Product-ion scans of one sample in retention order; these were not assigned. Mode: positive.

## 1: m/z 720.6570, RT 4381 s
strong (>30%): 184.065 369.408 370.365 371.385 703.823
medium (5-30%): 353.369 356.378 590.756 608.806 702.797
weak (<5%): 259.247 352.375 464.558 482.531 524.605 551.228 563.716 578.596 597.586 662.764 672.695 674.861

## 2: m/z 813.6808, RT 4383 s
strong (>30%): 184.022
medium (5-30%): 755.964 795.075 795.957
weak (<5%): 753.561 754.772 778.038

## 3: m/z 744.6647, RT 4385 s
strong (>30%): 184.073
medium (5-30%): 375.145 603.534
weak (<5%): 97.900 105.009 105.012 109.102 124.999 180.953 189.802 196.834 206.976 217.815 219.152 265.253 281.859 286.736 497.365 521.607 702.578

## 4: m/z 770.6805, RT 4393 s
strong (>30%): 184.073
medium (5-30%): 95.085 629.544
weak (<5%): 96.080 109.100 111.116 117.875 160.967 168.219 273.706 376.854 411.044 461.671 503.473 540.503 548.316 553.720 565.572 650.599 671.234

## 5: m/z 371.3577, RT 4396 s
strong (>30%): 371.358
weak (<5%): 95.085 109.101 135.117 147.117 148.120 149.131 150.135 161.132 162.136 176.151 188.151 201.165 202.168 204.183 215.180 216.183 230.199 244.214 258.231 260.246 261.248

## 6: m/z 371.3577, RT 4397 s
strong (>30%): 162.089 190.145 203.232 204.180 215.158 216.191 230.208 234.264 243.246 244.254 258.257 259.275 260.293 274.292 288.315 314.342
medium (5-30%): 147.105 148.075 175.133 189.168 245.244 257.278

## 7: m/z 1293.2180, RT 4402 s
strong (>30%): 787.598 789.672 1275.403 1293.206
medium (5-30%): 281.132 335.369 378.187 499.203 784.949 883.193 921.944 925.912 1042.003 1082.006 1111.883 1115.932 1163.245 1200.059 1205.251 1238.221 1240.547 1249.469

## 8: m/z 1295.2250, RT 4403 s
strong (>30%): 939.153 1043.776 1061.033 1259.505 1276.301 1277.401 1278.183
medium (5-30%): 860.003 915.654 992.237 1033.323 1040.908 1041.819 1059.803 1102.857 1109.385 1129.635 1205.408 1211.311 1230.387 1235.235 1239.469

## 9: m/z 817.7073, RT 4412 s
strong (>30%): 184.020 801.028
medium (5-30%): 184.998 185.996 799.819
weak (<5%): 562.840

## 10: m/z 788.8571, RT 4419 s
strong (>30%): 183.990
medium (5-30%): 753.933 770.879 771.870
weak (<5%): 184.979

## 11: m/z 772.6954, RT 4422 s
strong (>30%): 184.073
medium (5-30%): 123.117
weak (<5%): 95.085 109.102 111.117 137.132 147.117 369.349

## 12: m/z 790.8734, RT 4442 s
strong (>30%): 184.073
medium (5-30%): 185.077 186.078 790.874
weak (<5%): 125.000 592.679

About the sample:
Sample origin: Homo sapiens
Instrument: LTQ Orbitrap Velos
Sample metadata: treatment: mock infection (no virus); material: primary lung fibroblasts; method: lipidomics LC-MS/MS, positive mode, HSS T3, LTQ Orbitrap Velos; time: 36 h
Study: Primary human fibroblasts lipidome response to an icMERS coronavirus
